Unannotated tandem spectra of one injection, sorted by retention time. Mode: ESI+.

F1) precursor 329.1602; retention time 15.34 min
98.9841,88.9
107.0085,4.2
111.1425,4.1
149.0600,5.4
174.9924,9.8
176.9885,5.2
187.1121,28.9
209.0967,27.6
225.7527,4.5
226.8869,24.0
245.1176,8.9
268.2637,100.0

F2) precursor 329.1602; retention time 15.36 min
187.1117,7.0
209.0903,11.6
212.9891,31.9
217.0565,19.3
250.9705,16.7
252.9628,28.5
255.1851,4.1
259.1406,11.6
269.0934,23.8
272.9917,100.0
283.2350,8.9
284.3204,6.5
311.2938,26.9
312.2661,5.1

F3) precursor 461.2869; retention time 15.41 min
127.8847,12.0
128.9534,21.4
140.1440,90.7
321.2772,27.5
335.7282,14.9
348.2881,100.0
349.2896,28.5
381.0520,14.8

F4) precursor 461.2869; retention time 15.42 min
140.0544,14.8
160.9686,8.9
321.3832,13.7
322.3884,10.2
348.4166,100.0
349.3308,16.3
374.3559,17.8
401.1991,49.0
403.2987,15.0
417.4653,11.6
425.4174,18.6
434.9116,10.2
443.3614,69.6
444.4391,17.3

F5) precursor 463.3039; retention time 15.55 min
363.4472,3.3
370.8227,5.0
376.3340,6.7
383.1891,6.5
389.3446,3.4
403.1892,5.5
405.2908,100.0
427.5063,5.7
435.2914,2.9
444.7415,9.5
445.3904,21.9
446.1604,31.1
454.7936,59.0
455.4406,12.3

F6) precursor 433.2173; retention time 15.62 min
98.9842,15.2
105.0336,19.7
115.0544,5.5
193.1016,100.0
208.9542,3.0
210.9508,6.1

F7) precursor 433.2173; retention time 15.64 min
105.0456,33.6
193.0694,3.9
309.1958,33.6
313.1836,6.3
321.0182,10.8
322.9904,4.3
375.3669,4.0
376.2203,2.2
387.4459,4.5
389.3118,2.1
415.2268,100.0
416.3661,7.6
424.4372,7.3
425.0578,4.0

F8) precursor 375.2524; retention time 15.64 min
207.1371,2.3
255.2328,4.7
259.1450,4.5
274.1682,6.6
291.1947,100.0
318.1819,8.7
332.2347,2.2
375.2520,77.7

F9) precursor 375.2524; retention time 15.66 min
217.1302,5.1
253.1771,4.3
256.2642,4.2
259.1097,27.6
274.1408,68.8
291.2108,100.0
292.2414,6.2
301.2970,4.2
317.2340,13.1
318.2911,17.2
331.3598,6.5
357.2849,17.2
358.2944,6.0
359.2212,4.0

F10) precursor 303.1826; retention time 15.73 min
135.0421,11.4
149.0252,8.8
179.1146,5.7
191.2056,8.1
219.0912,14.1
220.0541,12.6
229.2434,18.3
233.2686,6.3
243.2019,10.7
247.2286,23.4
257.3179,33.1
261.3192,6.1
275.2582,6.4
285.2578,100.0

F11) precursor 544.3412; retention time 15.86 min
124.9688,2.1
184.0479,100.0
499.7055,3.2
526.4523,99.7
527.4355,10.9
535.7426,13.2

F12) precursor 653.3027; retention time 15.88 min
500.3588,2.1
541.2717,20.0
551.3280,2.9
554.8286,2.1
568.4009,2.4
578.6848,2.9
579.3635,15.0
595.3680,4.2
597.3248,100.0
598.4684,6.1
635.4344,14.4
636.5154,3.5
645.6288,2.7

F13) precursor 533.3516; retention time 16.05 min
313.2827,13.0
459.3864,13.4
470.5032,13.1
473.5782,24.6
475.3663,28.2
477.4048,62.5
488.3749,15.7
491.6872,12.2
497.6549,12.5
508.0499,12.0
515.2627,34.9
516.2558,68.0
521.5004,13.5
524.8354,100.0

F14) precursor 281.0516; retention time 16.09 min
127.1159,2.5
137.0425,4.1
149.1303,2.2
165.1451,3.8
169.0673,2.6
183.2040,2.4
197.2493,2.2
221.1725,3.2
225.2137,4.0
235.2595,11.3
245.2504,24.5
262.2409,2.5
263.2750,100.0

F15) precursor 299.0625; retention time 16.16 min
135.1248,16.5
183.2114,12.0
215.2217,11.7
239.1809,9.7
243.1116,7.4
253.2542,20.6
254.2360,8.8
258.2531,7.6
263.2099,34.7
264.2447,21.6
271.2769,18.3
281.3115,100.0
282.3169,29.5
283.0786,24.7

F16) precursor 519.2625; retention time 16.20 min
387.0389,14.7
397.1936,10.8
399.2882,10.2
405.2722,10.4
443.4064,10.6
453.4149,18.7
459.2241,28.5
473.4483,11.2
474.9663,8.7
501.3994,66.4
502.3951,9.7
507.7294,11.1
511.2208,12.6
519.2681,100.0

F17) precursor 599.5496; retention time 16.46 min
140.1534,6.8
348.3291,7.0
415.4221,5.9
460.4875,53.5
487.5875,100.0
488.5769,12.1
514.3782,9.1
539.5030,9.6
543.4103,10.6
568.5660,3.9
581.3003,10.7
582.5409,13.8
583.5956,56.0
591.2645,7.2

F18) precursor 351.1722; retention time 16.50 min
123.0373,9.8
147.0311,5.4
189.1802,6.1
191.2145,9.0
211.2127,7.2
221.2174,6.1
223.2153,5.4
229.1407,7.0
291.1916,14.2
295.3315,11.8
315.1362,9.0
319.2749,10.0
333.3776,100.0
334.3519,6.6

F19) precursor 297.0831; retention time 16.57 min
119.0528,2.0
135.1219,2.3
163.1128,2.1
179.1558,3.0
193.1956,5.7
205.1517,3.1
209.1990,2.1
219.1931,44.2
223.2780,2.4
233.2809,5.3
251.2768,4.1
279.2905,51.5
281.0996,100.0
281.9675,2.6

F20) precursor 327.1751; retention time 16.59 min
70.0661,11.3
151.0764,6.4
169.1061,87.5
175.0285,9.0
205.1057,10.9
207.0910,100.0
214.2363,7.1
225.2033,11.1
249.1842,11.4
251.0844,44.7
265.3025,5.4
267.1533,7.8
309.2382,38.0
310.2750,4.8

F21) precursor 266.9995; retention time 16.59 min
95.0847,6.1
107.1098,3.5
107.1123,3.6
108.0922,4.1
152.1470,3.8
170.8822,3.5
187.8660,4.4
211.0752,4.5
223.9787,24.0
224.9792,100.0
227.9259,16.6

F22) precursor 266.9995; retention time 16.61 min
119.1380,6.5
123.0495,7.4
151.1457,11.3
169.1803,22.4
179.1976,13.1
183.1739,20.0
207.2193,17.0
209.2181,16.1
211.2604,34.7
223.2463,11.8
225.1909,12.3
231.2397,28.5
235.2219,7.6
249.3156,100.0

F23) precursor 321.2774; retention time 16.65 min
149.0629,9.7
151.1447,7.4
195.2155,11.1
209.1727,54.2
219.1143,7.5
247.2533,7.9
261.2130,15.4
263.2210,10.5
277.2414,7.5
278.9861,28.6
285.3206,18.8
293.2516,7.8
303.2508,100.0
304.2991,11.0

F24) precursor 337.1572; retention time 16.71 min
110.9450,5.0
151.1068,5.8
181.1381,5.1
249.3092,7.4
251.2226,7.2
259.0589,7.5
277.2597,11.7
278.2167,5.9
279.1694,5.8
281.0837,5.7
287.3354,4.9
295.3367,7.3
301.1787,8.5
319.2658,100.0

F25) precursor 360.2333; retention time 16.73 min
208.2539,18.7
222.2581,34.9
239.1532,20.4
242.2333,13.7
256.3015,12.5
309.2493,20.5
312.1568,10.8
315.2535,77.2
324.2704,15.5
325.1517,26.9
330.2504,22.9
342.3877,100.0
343.2577,61.9
344.1269,13.2

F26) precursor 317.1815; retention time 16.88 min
117.1012,85.8
118.0359,100.0
119.0552,27.2
121.0651,3.0
122.1350,3.0
193.1133,3.9
194.0500,14.6
195.1775,15.9
197.1979,4.1
221.2248,3.0
261.2910,4.3
271.2913,3.1
289.2410,3.1
299.2615,25.1

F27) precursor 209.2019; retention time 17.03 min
80.9412,4.0
98.9828,4.8
123.0849,20.0
133.0880,6.6
149.0737,16.4
151.1088,9.5
153.2001,13.7
166.0710,4.2
167.1324,2.0
168.0417,7.2
173.1986,16.5
177.1740,4.2
191.1329,100.0
192.1482,7.9

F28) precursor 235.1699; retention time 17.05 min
109.0877,9.6
118.0860,87.0
119.1089,7.4
123.1140,13.8
131.1165,34.3
137.1461,22.0
149.1814,7.0
161.1204,13.5
179.1058,15.5
189.1942,9.3
193.1576,25.4
205.1368,6.4
207.2374,12.2
217.1322,100.0

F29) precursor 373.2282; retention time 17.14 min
93.0146,59.9
97.8921,50.1
104.9201,46.6
113.9127,47.4
128.9530,100.0
149.1341,59.5
160.9223,43.9
265.3295,61.0
283.2653,68.1
283.3430,59.1
285.9352,57.1
306.1111,50.1
324.9308,49.7
355.2260,59.4

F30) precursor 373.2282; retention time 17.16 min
119.0847,24.0
149.1370,34.2
247.2577,23.6
271.2313,29.3
283.3311,73.0
299.2843,21.6
301.2782,25.2
313.2826,28.0
317.3026,90.2
337.3675,28.9
343.3537,30.1
345.3828,61.6
357.2262,100.0
364.9859,36.8

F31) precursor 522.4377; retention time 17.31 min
145.0364,15.0
217.0910,7.2
289.1480,22.8
361.3817,5.3
433.3451,7.7
505.4477,100.0

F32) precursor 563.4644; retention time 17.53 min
223.1431,14.3
289.1805,15.7
367.3069,13.5
379.3183,33.9
487.8966,24.6
503.4013,14.3
531.5129,16.7
534.3196,17.9
545.0029,46.0
545.6146,100.0
546.5618,41.3
547.3852,34.2
552.4265,31.7
555.1014,13.9

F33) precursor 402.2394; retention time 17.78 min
192.1882,8.9
198.1837,9.9
230.2916,13.8
246.3036,8.9
301.3290,8.1
318.2798,43.7
325.2414,11.9
339.3497,16.2
340.3446,8.9
342.1700,33.3
357.3489,26.4
384.3011,81.2
385.3781,100.0
393.2746,9.5

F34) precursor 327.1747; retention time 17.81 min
104.9734,24.3
117.0602,21.6
145.0788,23.9
174.9760,29.7
183.0174,66.6
205.1625,22.5
209.1221,46.9
221.1190,42.8
223.2092,30.0
233.2350,24.0
249.1490,45.8
250.9866,100.0
267.0056,22.7
309.1957,95.9

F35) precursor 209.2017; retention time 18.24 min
89.0295,4.6
93.0549,5.2
113.0657,3.7
133.1555,9.1
139.0600,22.5
148.9879,29.4
166.1661,7.8
167.1372,7.0
167.9121,18.7
173.1212,8.1
181.1603,30.2
182.1201,17.3
191.0634,100.0
192.1564,11.5

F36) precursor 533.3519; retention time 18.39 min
157.0978,17.0
195.0947,15.6
313.2285,22.8
335.2774,20.3
361.3065,15.8
393.2146,17.8
413.3097,21.3
475.4157,43.5
476.3893,21.6
497.3898,46.5
508.2013,20.2
515.4164,100.0
516.4503,40.8
524.7693,59.5

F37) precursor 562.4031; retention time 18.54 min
245.1935,15.5
268.0782,17.5
353.6746,22.1
399.3911,17.9
435.5130,20.6
477.2025,23.7
484.9646,28.5
502.4382,17.0
504.4348,29.9
509.3764,28.9
517.3228,36.1
518.5718,18.9
544.4590,100.0
545.4869,75.4

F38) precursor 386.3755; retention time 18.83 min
109.0966,27.1
114.0208,23.2
175.9957,23.6
283.2633,91.2
328.3199,100.0
345.9773,24.7

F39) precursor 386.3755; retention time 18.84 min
170.0867,2.0
191.0392,2.6
284.9445,4.3
297.2469,2.1
323.2101,2.4
328.2993,100.0
328.9413,7.3
333.2939,2.3
340.3169,4.4
350.2032,2.5
351.3511,3.2
368.1876,22.5
369.2136,13.7

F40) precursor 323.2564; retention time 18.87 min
97.0821,8.9
109.0822,5.0
123.1338,6.3
151.1237,6.2
165.1794,9.7
219.0826,11.2
225.2712,4.5
239.2313,6.2
262.9689,8.9
265.2765,7.8
279.1379,4.5
287.3607,11.4
295.3014,8.5
305.2556,100.0

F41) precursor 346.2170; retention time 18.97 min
105.0507,3.3
109.1196,2.6
188.0743,3.2
207.0907,100.0
208.0556,3.4
226.0845,3.6
233.1274,7.7
244.2058,5.8
257.2777,4.4
265.2122,4.5
286.2812,10.6
310.1704,2.9
311.2901,53.7
330.3375,3.6

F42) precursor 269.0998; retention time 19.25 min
85.1107,3.4
123.1252,10.3
137.0088,6.0
149.0504,6.3
163.1640,4.2
185.1049,3.3
191.2216,4.3
207.2247,2.8
212.1322,4.0
227.1575,3.9
233.2750,26.3
237.2819,9.2
251.2046,100.0
252.2450,3.7

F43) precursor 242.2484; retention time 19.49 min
109.1206,13.6
113.8764,8.9
123.1486,10.4
131.1620,22.1
132.1029,22.0
140.1780,31.2
156.9697,14.7
171.1888,14.5
172.1150,12.5
181.0756,14.1
197.2298,18.9
200.0152,51.0
224.0846,100.0
225.1940,51.8

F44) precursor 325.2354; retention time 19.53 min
91.0542,0.6
105.0337,0.9
105.0702,1.2
114.0913,0.6
123.1164,0.7
128.9533,0.7
171.1501,1.0
220.1122,1.7
221.1166,0.8
265.9893,1.2
293.3103,0.6
307.1488,0.8
307.2627,0.8
325.2356,100.0

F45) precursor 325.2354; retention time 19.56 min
179.1526,6.4
181.1451,7.2
193.1046,11.5
197.1201,7.0
233.2592,6.3
237.1684,11.5
251.2560,8.4
265.2595,16.7
267.2136,11.0
279.2980,8.2
289.3078,19.8
293.2816,8.9
307.2186,100.0
308.1385,12.3

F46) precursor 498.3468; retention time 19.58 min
104.0869,2.2
105.1380,2.5
184.0343,14.9
185.0850,5.8
186.0664,6.9
255.3184,3.4
437.2297,13.6
438.2945,2.1
453.5160,2.3
478.4911,5.2
479.5330,2.2
480.4038,100.0
481.5206,10.2

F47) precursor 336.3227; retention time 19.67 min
111.1330,19.9
163.1418,35.7
177.1762,31.5
178.1754,21.5
193.0909,19.9
197.1987,35.7
221.2703,35.7
224.1675,29.8
226.2063,40.7
238.2949,27.4
254.2579,24.4
266.2718,41.4
291.2984,28.1
318.2794,100.0

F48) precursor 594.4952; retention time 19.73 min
145.0855,15.9
184.1511,6.5
217.0629,7.9
289.2643,42.3
360.8245,6.1
361.4279,13.2
433.3184,14.3
476.9950,3.4
477.8417,2.7
505.4410,8.0
534.4545,9.5
535.4119,11.2
575.9149,4.2
577.4642,100.0

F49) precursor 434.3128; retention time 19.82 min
141.0351,11.9
291.3254,22.0
317.2897,11.6
320.9904,17.5
322.7921,20.0
327.2584,39.4
336.4177,12.5
371.2472,11.7
376.4417,43.8
377.4621,15.3
389.3812,29.1
409.0089,11.2
416.3712,79.2
417.3962,100.0

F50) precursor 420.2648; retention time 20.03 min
313.1659,8.9
318.3396,13.0
322.2679,10.8
333.2649,8.0
360.2674,13.3
361.2229,17.6
364.3074,14.5
374.3562,8.7
375.2873,9.0
384.1456,11.8
385.2652,13.0
388.3311,19.6
402.3337,100.0
403.2531,62.5

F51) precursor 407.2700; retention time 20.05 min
132.9978,13.0
239.2193,21.0
257.2362,6.3
285.2420,6.5
301.3185,10.4
347.3139,17.2
349.3064,23.6
365.4221,7.2
371.4120,7.7
372.3309,7.1
375.2943,6.8
389.3318,100.0
390.3145,12.4
398.3473,7.0

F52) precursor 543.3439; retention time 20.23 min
355.2881,9.8
392.2483,9.5
459.9453,17.7
483.3953,12.6
485.3710,100.0
497.4951,12.2
508.3495,57.5
525.4799,76.8
526.3343,76.4
527.0905,8.9
528.2839,13.8
532.4534,16.0
534.6467,35.1
535.4225,8.6

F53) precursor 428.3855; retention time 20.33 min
241.2055,10.9
269.2214,25.6
270.2926,41.2
318.9582,61.7
341.0545,100.0
344.4154,12.1
359.1869,18.7
365.4039,20.0
368.3134,19.4
371.0524,19.7
383.3034,78.6
392.3935,21.0
410.3855,54.4
411.3783,54.2

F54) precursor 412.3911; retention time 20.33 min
128.9535,45.9
130.8241,15.1
160.8108,14.4
161.1081,15.7
172.1045,14.6
242.0948,100.0
255.1762,17.3
273.1802,22.9
276.8980,14.6
301.1094,60.3
301.1405,41.9
328.0806,43.9
377.9769,15.3
406.6954,16.0

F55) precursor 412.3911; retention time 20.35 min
167.9210,8.8
269.1354,8.4
285.2633,8.7
317.0514,10.5
324.3951,10.8
350.3059,8.3
352.4092,38.7
353.2660,35.0
367.4277,32.1
370.1640,11.3
377.3090,10.6
394.3015,82.7
395.4222,100.0
403.3884,36.5

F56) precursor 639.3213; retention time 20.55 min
369.3188,10.1
433.2300,3.0
555.4857,3.4
583.3987,13.0
611.4386,100.0
621.4230,8.0

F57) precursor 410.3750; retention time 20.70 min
148.1180,3.4
307.2891,4.1
325.1426,2.6
350.3535,100.0
352.3953,25.0
354.2948,3.3
364.2898,3.6
365.3735,3.5
368.4190,3.1
369.2392,10.2
375.4470,2.7
392.4203,24.6
393.4161,15.2
402.3741,2.3

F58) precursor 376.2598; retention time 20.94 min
128.9534,0.8
293.1868,0.8
314.9265,0.5
376.2603,100.0

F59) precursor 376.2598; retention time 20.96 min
247.1718,100.0
250.2666,22.5
279.0158,28.6
291.1293,64.6
292.1553,32.3
293.3640,44.4
298.2534,29.1
316.2193,28.5
332.7744,44.6
335.3273,48.8
341.3329,24.1
345.2917,39.8
358.4021,74.2
359.4245,97.8

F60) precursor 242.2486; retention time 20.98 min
71.1009,5.6
72.0082,6.7
109.0785,7.5
113.0664,9.5
158.1666,4.3
184.0154,26.2
186.1056,5.1
196.1663,9.3
197.2026,13.5
200.1345,11.6
206.1290,15.4
211.1688,4.7
224.1574,100.0
225.0593,27.9

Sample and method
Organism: Homo sapiens
Mass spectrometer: LTQ Orbitrap Velos
Method: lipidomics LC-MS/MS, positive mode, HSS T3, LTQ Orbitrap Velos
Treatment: icMERS-CoV infection
Time: 12 h
Material: primary lung fibroblasts
Study: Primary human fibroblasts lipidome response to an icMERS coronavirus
